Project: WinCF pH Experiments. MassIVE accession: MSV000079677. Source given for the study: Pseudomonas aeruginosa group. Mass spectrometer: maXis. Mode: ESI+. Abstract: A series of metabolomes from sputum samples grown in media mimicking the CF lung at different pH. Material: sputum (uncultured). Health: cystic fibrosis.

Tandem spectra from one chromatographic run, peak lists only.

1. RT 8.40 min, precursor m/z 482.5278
50-100%: 482.5270. 15-50%: 226.2536, 258.2775, 282.3171, 465.5280. 4-15%: 125.1378, 154.0959, 196.1467, 268.1879, 464.5215.

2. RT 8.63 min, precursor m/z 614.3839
50-100%: 138.0554, 168.0649, 204.0862, 366.1402, 520.5074. 15-50%: 169.0713, 186.0763, 205.0903, 264.2672. 4-15%: 329.2440.

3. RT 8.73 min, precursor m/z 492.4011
50-100%: 361.1930, 492.4007. 15-50%: 249.0642, 254.2493, 362.1949, 417.2578. 4-15%: 265.2826, 305.1315, 418.2589, 474.3201.

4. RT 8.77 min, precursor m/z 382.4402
50-100%: 382.4400. 15-50%: 184.0750. 4-15%: 109.1037, 113.0610, 113.1371, 127.0731, 132.1281, 214.2461, 231.0697, 264.2749.

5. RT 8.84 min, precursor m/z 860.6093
50-100%: 184.0746, 518.4961. 15-50%: 251.2509, 262.2497, 433.3286, 519.4922, 597.5057, 842.6023, 856.5632, 857.5805.

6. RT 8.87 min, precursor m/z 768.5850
50-100%: 184.0735. 4-15%: 146.9854, 185.0757, 186.0810, 565.5601, 566.5524, 632.5818, 707.5047, 709.5187, 711.5246.

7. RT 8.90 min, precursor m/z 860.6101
50-100%: 184.0719, 262.2548, 518.4918, 519.4985. 15-50%: 250.2498, 280.2672, 488.4834, 495.2924, 501.4948, 842.5930.

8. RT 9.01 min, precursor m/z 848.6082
50-100%: 184.0727. 15-50%: 488.4785, 506.4952, 510.5626. 4-15%: 185.0751, 186.0850, 250.2534, 507.4976, 511.5630, 831.6033.

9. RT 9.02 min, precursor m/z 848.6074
50-100%: 184.0727. 15-50%: 506.4901, 507.4979, 510.5604. 4-15%: 185.0746, 250.2505, 264.2727, 488.4790, 509.3075, 511.5667.

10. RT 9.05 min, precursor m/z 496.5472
50-100%: 496.5457. 15-50%: 240.2661, 254.2429, 254.2836, 255.2527, 256.2584, 272.2563. 4-15%: 268.3002, 272.2924, 478.5423.

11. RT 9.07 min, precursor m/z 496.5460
50-100%: 254.2502, 496.5453. 15-50%: 244.2635, 258.2782, 268.3002, 272.2618. 4-15%: 153.0970, 161.0928, 185.0720, 478.5286.

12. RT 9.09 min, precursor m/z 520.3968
50-100%: 254.2465. 15-50%: 255.2467, 520.3984. 4-15%: 135.1177, 254.3194, 267.1525, 464.3351, 464.5164, 481.2785, 500.4027.

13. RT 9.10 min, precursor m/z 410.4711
50-100%: 410.4702. 15-50%: 184.0725, 379.1282, 408.4563. 4-15%: 107.0869, 176.0315, 184.1051, 214.2435, 280.3014, 337.0805.

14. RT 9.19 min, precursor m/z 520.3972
50-100%: 254.2485. 15-50%: 255.2512, 520.3967. 4-15%: 105.0683, 254.3037, 268.1622, 282.2766, 282.3134, 299.2031, 447.2084.

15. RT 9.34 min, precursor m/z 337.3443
50-100%: 91.0526, 93.0742, 113.0546, 123.0828, 128.1036, 144.1357, 213.1175, 250.1110, 268.2985, 319.3397.

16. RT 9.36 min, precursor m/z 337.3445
50-100%: 100.0779, 112.0739, 124.1103, 126.0890, 152.0791, 187.1597, 198.2232, 238.0991, 289.1893, 298.3121.

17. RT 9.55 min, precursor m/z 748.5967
50-100%: 184.0725. 15-50%: 605.5485. 4-15%: 102.9739, 185.0758, 186.0790, 329.1097, 410.4683, 606.5499, 611.5256, 744.8284.

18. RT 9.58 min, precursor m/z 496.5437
50-100%: 496.5403. 15-50%: 254.2815, 282.3112, 478.5337. 4-15%: 110.0689, 127.1093, 137.1325, 273.2966, 286.3327, 434.2727.

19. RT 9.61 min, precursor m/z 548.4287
50-100%: 282.2777. 15-50%: 283.2907, 363.1700, 419.2352, 548.4271. 4-15%: 178.9279, 267.2506, 280.2605, 307.1311, 370.1548.

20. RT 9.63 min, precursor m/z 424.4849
50-100%: 424.4846. 4-15%: 104.1064, 108.0760, 121.1014, 135.1148, 185.1307, 228.2675, 350.3341, 389.7861, 422.4796.

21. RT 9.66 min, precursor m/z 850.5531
50-100%: 184.0737. 15-50%: 185.0768, 410.4727, 482.5253, 510.5577, 511.5673, 782.5657, 847.6099, 850.5464. 4-15%: 282.3177.

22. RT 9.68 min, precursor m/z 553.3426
50-100%: 497.2792, 498.2816. 15-50%: 97.1118, 254.2818, 255.2896, 282.3162, 283.3211, 284.2607, 441.2132, 497.0695.

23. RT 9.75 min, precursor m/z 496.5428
50-100%: 496.5427. 15-50%: 268.3004. 4-15%: 240.2669, 254.2807, 255.2858, 282.3116, 478.5357, 479.4851, 479.5379, 494.5604.

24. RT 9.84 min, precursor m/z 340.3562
50-100%: 340.3578. 15-50%: 102.0892, 242.2485. 4-15%: 95.0889, 100.0750, 121.1038, 134.0727, 163.1500, 187.1950, 241.1946.

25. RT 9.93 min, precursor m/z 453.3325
50-100%: 187.0348. 15-50%: 205.0464. 4-15%: 123.1156, 185.1281, 188.0438, 225.2176, 240.2321, 241.2375, 270.3106, 354.2069.

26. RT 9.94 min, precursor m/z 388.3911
50-100%: 388.3925. 4-15%: 109.1014, 146.1181, 147.1194, 191.1864, 290.1530, 309.2248, 330.1593, 348.2873, 362.1899.

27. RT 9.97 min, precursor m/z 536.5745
50-100%: 254.2828, 256.2643, 282.3122, 284.2939, 536.5753. 15-50%: 255.2892, 257.2730, 264.2652, 285.2938, 286.3087.

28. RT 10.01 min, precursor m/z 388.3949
50-100%: 388.3947. 4-15%: 101.0849, 117.0934, 123.1129, 129.0529, 137.1192, 151.0787, 177.0803, 196.1750, 294.3273.

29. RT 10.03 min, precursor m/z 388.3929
50-100%: 388.3920. 15-50%: 136.1221, 238.1237. 4-15%: 124.1214, 149.0645, 206.1953, 263.1982, 271.1452, 305.1423, 319.3280.

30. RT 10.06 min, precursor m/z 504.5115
50-100%: 504.5115. 15-50%: 105.0680, 119.0844, 206.9993, 263.0591, 356.8156, 377.2290, 501.5312, 502.2927, 502.4625.

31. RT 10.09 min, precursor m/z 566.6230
50-100%: 282.3157. 15-50%: 149.0236, 283.3157, 284.2924, 312.3224, 510.5560, 511.5731, 521.5905, 564.6110, 566.6248.

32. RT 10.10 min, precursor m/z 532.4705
50-100%: 532.4695. 4-15%: 97.0667, 168.0875, 240.2824, 241.1460, 256.2649, 284.2970, 428.4226, 489.3703, 529.5014.

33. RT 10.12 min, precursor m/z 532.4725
50-100%: 532.4696. 4-15%: 110.0718, 177.0859, 193.1690, 256.2657, 257.2959, 284.2935, 472.6920, 487.4098, 530.5328.

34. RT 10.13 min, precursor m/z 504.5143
50-100%: 504.5136. 15-50%: 119.0863, 501.3966. 4-15%: 124.0858, 134.0734, 135.0765, 175.0471, 207.0092, 502.3922, 502.4319.

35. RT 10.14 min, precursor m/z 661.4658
50-100%: 661.4701. 15-50%: 225.0753, 226.0851. 4-15%: 243.0920, 292.2956, 447.2606, 510.5580, 549.3373, 549.4309, 602.4489.

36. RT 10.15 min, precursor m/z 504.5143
50-100%: 504.5174. 15-50%: 501.3896, 502.3920. 4-15%: 111.0877, 124.0867, 125.0829, 133.0948, 151.0766, 204.0826, 372.1565.

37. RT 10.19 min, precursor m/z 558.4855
50-100%: 558.4893. 4-15%: 104.0724, 117.0610, 166.0944, 247.1339, 466.5396, 490.4261, 491.4259, 501.3372, 537.5936.

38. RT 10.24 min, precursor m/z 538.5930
50-100%: 256.2651, 262.2528, 538.5941. 15-50%: 250.2514, 254.2857, 263.2576, 282.3158, 284.2983, 299.0658, 536.5775.

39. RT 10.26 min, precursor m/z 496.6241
50-100%: 143.0943, 240.3055, 244.3011, 258.3169, 259.3191, 266.3249, 286.3531. 15-50%: 272.3375, 344.1230, 494.5136.

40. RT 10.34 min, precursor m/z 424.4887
50-100%: 424.4891. 4-15%: 100.0586, 107.0872, 113.0594, 132.1037, 214.2556, 228.2698, 315.2826, 321.1367, 364.6556.

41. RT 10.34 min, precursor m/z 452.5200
50-100%: 452.5198. 15-50%: 228.2753. 4-15%: 114.0890, 129.1029, 233.2697, 266.2818, 282.3161, 327.2245, 405.0688, 450.5043.

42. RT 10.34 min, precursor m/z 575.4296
50-100%: 575.4323. 15-50%: 256.2647, 463.3044. 4-15%: 99.0965, 124.0867, 132.0626, 177.1971, 284.2951, 463.3487, 464.3122.

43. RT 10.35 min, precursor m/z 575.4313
50-100%: 575.4297. 15-50%: 124.0885, 125.0830, 256.2646, 284.2903, 463.3040. 4-15%: 127.1501, 237.1508, 295.2156, 573.4462.

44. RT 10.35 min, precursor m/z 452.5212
50-100%: 452.5209. 4-15%: 70.9133, 113.0976, 125.0941, 148.0648, 268.2969, 330.9101, 359.8324, 401.1780, 450.5030.

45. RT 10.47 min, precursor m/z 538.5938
50-100%: 254.2814, 282.3141, 538.5957. 15-50%: 256.2617, 258.2789, 283.3178, 284.2953, 493.5473, 520.5854, 536.5728.

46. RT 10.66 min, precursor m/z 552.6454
50-100%: 254.3012, 282.3359. 15-50%: 255.3032, 270.3023, 283.3356, 311.3137, 492.5849, 493.5863, 550.6350, 552.6534.

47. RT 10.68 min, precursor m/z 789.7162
50-100%: 184.1125, 789.7167. 15-50%: 510.6720. 4-15%: 185.1168, 297.1619, 511.6700, 549.6718, 610.6692, 786.7677, 787.7492.

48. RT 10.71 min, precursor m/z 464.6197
50-100%: 86.9334, 124.1129, 135.1467, 139.1181, 152.1366, 163.1981, 401.2066, 418.3612, 441.2873, 462.3380.

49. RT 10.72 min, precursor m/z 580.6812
50-100%: 254.3024, 282.3385, 492.5878. 15-50%: 255.3085, 283.3420, 493.5943, 580.6826. 4-15%: 494.5833, 494.5968, 520.6168.

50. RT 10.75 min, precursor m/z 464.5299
50-100%: 464.5291. 4-15%: 130.1603, 137.1387, 193.0986, 251.1718, 267.1965, 270.2839, 364.2953, 377.2010, 417.3066.

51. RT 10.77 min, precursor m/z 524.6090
50-100%: 524.6089. 15-50%: 254.2988, 282.3308, 283.3335, 522.5948. 4-15%: 242.3011, 255.3015, 268.3169, 286.3312, 506.5962.

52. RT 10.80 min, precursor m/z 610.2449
50-100%: 239.1188, 282.3419, 355.1056. 15-50%: 221.1060, 283.3446, 286.0430, 299.0898, 357.1001, 419.0349, 608.7262.

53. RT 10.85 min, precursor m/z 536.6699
50-100%: 264.3137. 15-50%: 252.3111, 282.3268. 4-15%: 265.3185, 283.3286. 0-4%: 253.3139, 256.3087, 284.3385, 520.5985, 536.6658.

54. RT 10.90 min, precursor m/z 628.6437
50-100%: 560.6418. 15-50%: 560.7269, 561.6426, 562.6502, 623.4890, 626.8243. 4-15%: 94.0934, 165.1517, 204.1744, 355.1861.

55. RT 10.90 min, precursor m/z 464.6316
50-100%: 111.1439, 123.1485, 124.1179, 163.0406, 211.1962, 228.7482, 234.1436, 269.3120, 442.3118, 461.5657.

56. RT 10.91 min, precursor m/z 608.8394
50-100%: 285.0837, 355.1660, 492.6946, 520.7321, 538.7431. 15-50%: 277.2930, 303.1241, 493.6895, 521.7367, 606.8148.

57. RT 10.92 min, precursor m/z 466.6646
50-100%: 466.6675. 4-15%: 123.1508, 162.1491, 205.0635, 231.1986, 287.2577, 329.3256, 329.4050, 421.0488, 437.3456.

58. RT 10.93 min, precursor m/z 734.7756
50-100%: 184.1246. 4-15%: 134.1292, 135.0402, 177.1670, 185.1304, 311.3372, 370.1188, 510.7042, 607.5722, 734.7753.

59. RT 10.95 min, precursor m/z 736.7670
50-100%: 184.1301. 15-50%: 184.0156, 551.4879, 608.5841, 663.6575, 664.6659. 4-15%: 136.0826, 267.1965, 496.4228, 734.0936.

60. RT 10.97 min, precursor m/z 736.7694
50-100%: 184.1291. 15-50%: 608.5820, 664.6633. 4-15%: 242.2957, 327.1909, 551.5042, 607.5799, 663.6639, 734.0686, 734.7905.

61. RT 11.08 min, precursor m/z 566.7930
50-100%: 280.3473, 478.6758, 510.7154, 510.7992, 511.7171, 520.7360, 566.7964. 15-50%: 203.1393, 479.6850, 521.7486.

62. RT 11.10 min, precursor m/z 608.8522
50-100%: 520.7338, 608.8546. 15-50%: 123.0452, 184.1258, 207.1284, 492.7000, 521.7483, 538.7614, 564.7051, 591.8050.

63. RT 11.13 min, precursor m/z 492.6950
50-100%: 478.6751, 490.6800, 492.6955. 15-50%: 151.1921, 157.0112, 234.0923, 286.3540, 351.9229, 459.9730, 465.6699.

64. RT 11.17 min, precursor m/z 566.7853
50-100%: 510.7070, 521.7305, 566.7867. 15-50%: 119.1191, 149.0658, 153.1204, 262.3281, 478.6621, 496.6892, 520.7339.

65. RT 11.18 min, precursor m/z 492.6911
50-100%: 490.6763, 492.6925. 15-50%: 139.1611, 157.1341, 280.2523, 294.3401, 378.2006, 478.6678, 490.4352, 490.5391.

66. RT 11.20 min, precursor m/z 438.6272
50-100%: 95.1122, 109.1349, 174.1847, 200.2580, 228.2894, 257.0750, 349.9218, 379.3522, 403.1642. 15-50%: 133.1391.

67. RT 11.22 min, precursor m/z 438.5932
50-100%: 121.1390, 122.1102, 163.0527, 249.1719, 325.1954, 350.8944, 354.1194, 355.3401, 426.3468, 436.3885.

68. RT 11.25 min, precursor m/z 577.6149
50-100%: 492.6979. 15-50%: 206.1931, 244.8596, 355.2503, 467.5488, 468.5552, 510.7134, 520.7311, 575.6833, 577.6211.

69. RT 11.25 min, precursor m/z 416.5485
50-100%: 122.1401, 124.1206, 132.1610, 148.0818, 185.0327, 301.2631, 322.2301, 325.3029, 343.2796, 406.8189.

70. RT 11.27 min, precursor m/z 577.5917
50-100%: 492.6719, 548.5969. 15-50%: 72.9951, 139.1188, 155.1827, 467.5248, 510.6920, 520.7194, 575.6906, 577.5981.

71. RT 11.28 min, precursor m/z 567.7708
50-100%: 510.6830, 520.7156. 15-50%: 128.1566, 133.1143, 254.3110, 506.6985, 511.6883, 522.7189, 564.7556, 567.7720.

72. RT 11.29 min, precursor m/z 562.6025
50-100%: 562.6042. 4-15%: 61.0841, 223.1957, 232.1368, 251.2730, 284.3313, 559.5695, 560.3155, 560.4896, 560.5958.

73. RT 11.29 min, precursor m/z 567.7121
50-100%: 268.3376, 270.3172, 282.3214, 520.6679, 521.6726, 567.7198. 15-50%: 268.0630, 294.8595, 305.3419, 451.5074.

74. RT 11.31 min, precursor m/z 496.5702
50-100%: 496.5699. 15-50%: 478.5615, 494.5902. 4-15%: 240.2786, 241.2810, 244.2737, 254.2966, 268.3141, 272.3060, 282.3250.

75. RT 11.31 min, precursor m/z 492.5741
50-100%: 492.5750. 15-50%: 268.3120, 286.3280, 490.5608. 4-15%: 241.1177, 270.2532, 271.3360, 338.7454, 417.2318, 478.5539.

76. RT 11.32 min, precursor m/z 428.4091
50-100%: 428.4107. 4-15%: 109.1073, 124.0957, 158.9717, 163.0798, 163.1611, 165.1042, 187.1585, 317.1849, 426.4834.

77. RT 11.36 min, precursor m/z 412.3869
50-100%: 412.3873. 4-15%: 74.0351, 109.0849, 109.1139, 123.0523, 138.1365, 186.2041, 369.2512, 397.3010, 410.4646.

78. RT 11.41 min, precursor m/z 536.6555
50-100%: 254.3203, 256.2987, 266.3212, 284.3344, 522.5981. 15-50%: 268.3381, 282.3550, 536.6595. 4-15%: 302.3494, 504.5865.

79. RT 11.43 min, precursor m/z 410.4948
50-100%: 158.1759, 410.4954. 15-50%: 284.3336, 298.3517. 4-15%: 140.1631, 186.2165, 193.1991, 205.2205, 238.2874, 259.1341.

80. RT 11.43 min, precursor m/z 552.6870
50-100%: 264.3068, 270.3174, 550.6700. 15-50%: 226.2858, 254.3199, 255.3230, 265.3098, 283.3003, 311.3376, 552.6854.

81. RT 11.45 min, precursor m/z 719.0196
50-100%: 719.0226. 15-50%: 184.1237, 466.6638, 482.6620, 510.7077. 4-15%: 121.0202, 311.3867, 414.3977, 417.3466, 510.7563.

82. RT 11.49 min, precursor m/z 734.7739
50-100%: 184.1246. 15-50%: 466.6649, 510.7073, 524.7145. 4-15%: 466.5244, 466.7134, 467.6689, 511.7072, 731.8881, 733.0357.

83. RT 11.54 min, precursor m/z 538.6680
50-100%: 254.3172, 282.3544, 538.6659. 15-50%: 240.2986, 284.3354, 286.3496, 520.6516, 522.6075, 536.6506. 4-15%: 256.2953.

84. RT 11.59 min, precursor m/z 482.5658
50-100%: 480.5858, 482.5655. 15-50%: 254.3028. 4-15%: 226.2724, 240.2841, 258.2971, 282.3370, 464.5516, 465.5562. 0-4%: 230.2615.

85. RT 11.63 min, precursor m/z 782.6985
50-100%: 147.0069, 782.6946. 15-50%: 184.1026, 577.6050, 599.6047, 601.6116, 723.6065, 723.6165, 724.6281, 725.6189.

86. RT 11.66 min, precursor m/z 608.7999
50-100%: 284.3569, 520.6935. 15-50%: 113.1171, 521.3501, 521.6974, 522.7056, 538.7119, 590.7557, 606.7890, 608.7909.

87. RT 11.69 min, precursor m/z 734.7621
50-100%: 184.1202. 15-50%: 466.6503, 510.7039. 4-15%: 285.2926, 407.2646, 467.6675, 590.7120, 601.6872, 733.0114, 734.7654.

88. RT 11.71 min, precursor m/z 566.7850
50-100%: 510.7060, 520.7285, 566.7842. 15-50%: 136.8347, 309.3676, 478.6708, 493.6904, 506.7125, 511.7100, 521.7291.

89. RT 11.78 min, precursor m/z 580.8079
50-100%: 492.6909. 15-50%: 131.1108, 177.1662, 186.0495, 239.8010, 319.3010, 492.7572, 493.6987, 510.7178, 578.7878.

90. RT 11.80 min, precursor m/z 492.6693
50-100%: 492.6706. 15-50%: 490.6537. 4-15%: 124.1191, 164.1160, 257.1890, 289.2098, 351.2181, 453.4183, 465.8807, 478.6520.

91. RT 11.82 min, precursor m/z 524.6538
50-100%: 524.6533. 15-50%: 522.6402. 4-15%: 198.2503, 226.2802, 230.1290, 251.1428, 272.3343, 286.3546, 324.4009, 492.5388.

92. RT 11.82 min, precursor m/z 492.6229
50-100%: 452.5502. 15-50%: 124.1023, 147.1440, 149.1693, 232.1176, 254.3172, 268.3314, 453.5521, 489.5170, 490.5820.

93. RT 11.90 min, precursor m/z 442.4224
50-100%: 442.4223. 15-50%: 95.0893, 315.2069. 4-15%: 118.0899, 176.1605, 193.1630, 225.2282, 247.2509, 277.2932, 335.1819.

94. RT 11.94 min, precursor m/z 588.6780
50-100%: 588.6758. 4-15%: 265.2093, 298.3460, 419.3353, 461.4304, 467.6605, 571.6733, 577.6829, 585.7189, 586.6623.

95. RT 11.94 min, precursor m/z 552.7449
50-100%: 492.6720, 510.6825, 550.7269, 552.7471. 15-50%: 311.3708, 493.6798, 520.7018, 525.8531, 534.6837, 536.6697.

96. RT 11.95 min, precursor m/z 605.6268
50-100%: 111.1463, 119.1057, 150.1522, 223.1162, 350.3294, 466.6594, 467.6777, 520.7021, 520.7375, 603.5570.

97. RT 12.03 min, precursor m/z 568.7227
50-100%: 510.7058, 520.7335, 566.7877. 15-50%: 254.3181, 300.3726, 311.3843, 511.7102, 521.7414, 548.6967, 548.7332.

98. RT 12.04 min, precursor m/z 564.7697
50-100%: 510.7108, 520.7281. 15-50%: 149.1757, 165.2074, 238.2449, 254.3176, 496.6848, 511.7088, 521.7343, 562.7509.

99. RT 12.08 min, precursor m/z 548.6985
50-100%: 492.6933, 546.6829. 15-50%: 161.0136, 204.8435, 207.1033, 281.9800, 510.7076, 520.7440, 528.6653, 533.7118.

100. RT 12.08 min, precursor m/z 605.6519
50-100%: 520.7366, 605.6553. 15-50%: 138.1714, 327.3476, 355.3938, 482.7362, 521.7244, 533.5218, 538.7531, 603.6144.

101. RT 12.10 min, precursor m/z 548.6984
50-100%: 353.1967, 510.7184, 532.7019, 546.6829, 546.8745, 548.6938. 15-50%: 123.1496, 178.0004, 259.2486, 492.6890.

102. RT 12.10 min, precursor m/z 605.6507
50-100%: 605.6527. 15-50%: 125.1209, 180.2274, 283.7584, 355.3895, 383.4349, 483.6707, 520.7288, 522.7888, 545.1696.

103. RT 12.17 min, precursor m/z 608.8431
50-100%: 483.6635, 520.7288, 539.7574, 608.8433. 15-50%: 155.1883, 242.2870, 492.6870, 510.7003, 521.7359, 590.7881.

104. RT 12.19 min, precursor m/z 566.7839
50-100%: 300.3725, 510.7050, 520.7245, 566.7845. 15-50%: 309.3696, 331.3715, 343.3222, 465.6534, 478.6716, 521.7358.

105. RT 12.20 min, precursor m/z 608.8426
50-100%: 520.7261, 521.7314, 538.7526, 608.8452. 15-50%: 109.1328, 116.1453, 124.1281, 279.1373, 492.6701, 590.7967.

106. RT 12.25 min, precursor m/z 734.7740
50-100%: 184.1243. 15-50%: 667.7097. 4-15%: 130.1277, 169.1723, 185.1237, 466.6509, 466.6818, 480.6869, 511.7051, 733.0345.

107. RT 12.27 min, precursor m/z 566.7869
50-100%: 510.7077. 15-50%: 149.0632, 464.6573, 465.6617, 478.6718, 479.6733, 492.6964, 511.7116, 520.7379, 566.7872.

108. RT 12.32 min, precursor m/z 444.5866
50-100%: 124.1313, 133.1401, 137.1754, 161.9104, 166.1446, 199.0493, 231.2766, 285.1236, 379.1848, 397.3642.

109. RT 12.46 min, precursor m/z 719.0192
50-100%: 719.0173. 15-50%: 257.1093, 285.0400, 510.7065, 716.6966. 4-15%: 124.1212, 148.9781, 184.1273, 259.2240, 520.5367.

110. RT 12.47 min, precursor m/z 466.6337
50-100%: 95.1138, 116.9720, 200.9180, 253.8790, 264.7795, 304.3107, 326.8392, 386.8751, 397.8737, 455.7649.

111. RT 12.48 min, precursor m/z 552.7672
50-100%: 464.6537, 492.6917, 510.7111, 552.7659. 15-50%: 338.0723, 465.6602, 467.6676, 520.7283, 534.7232, 550.7520.

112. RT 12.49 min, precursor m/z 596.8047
50-100%: 492.6939. 15-50%: 464.6514, 493.6927, 495.7006, 495.7455, 538.7430, 539.7520, 578.7879, 594.9583, 596.8040.

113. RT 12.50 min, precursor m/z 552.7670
50-100%: 466.6679, 492.6856, 510.7038, 520.7300, 550.7941, 552.7652. 15-50%: 255.1350, 465.6509, 493.6956, 511.7143.

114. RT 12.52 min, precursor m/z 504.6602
50-100%: 504.6568. 4-15%: 111.1488, 149.0641, 219.2668, 243.1708, 255.1799, 337.3897, 366.3980, 470.5302, 492.4364.

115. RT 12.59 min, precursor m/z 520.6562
50-100%: 282.3547, 518.6122, 520.6562. 15-50%: 123.1430, 149.0453, 226.1145, 254.3211, 413.3264, 494.5921, 515.4943.

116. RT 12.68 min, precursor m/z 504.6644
50-100%: 504.6636. 4-15%: 124.1236, 147.1270, 153.1460, 197.2448, 240.1774, 339.3957, 404.1908, 476.6634, 502.5523.

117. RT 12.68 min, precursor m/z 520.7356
50-100%: 518.7188, 520.7325. 15-50%: 492.6928, 506.6712, 506.7136. 4-15%: 110.1018, 265.1407, 489.7913, 504.7041, 518.3549.

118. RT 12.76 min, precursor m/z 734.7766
50-100%: 184.1253. 15-50%: 733.0331. 4-15%: 185.1243, 304.0909, 465.4781, 495.7178, 510.7014, 511.7195, 591.7560, 732.9481.
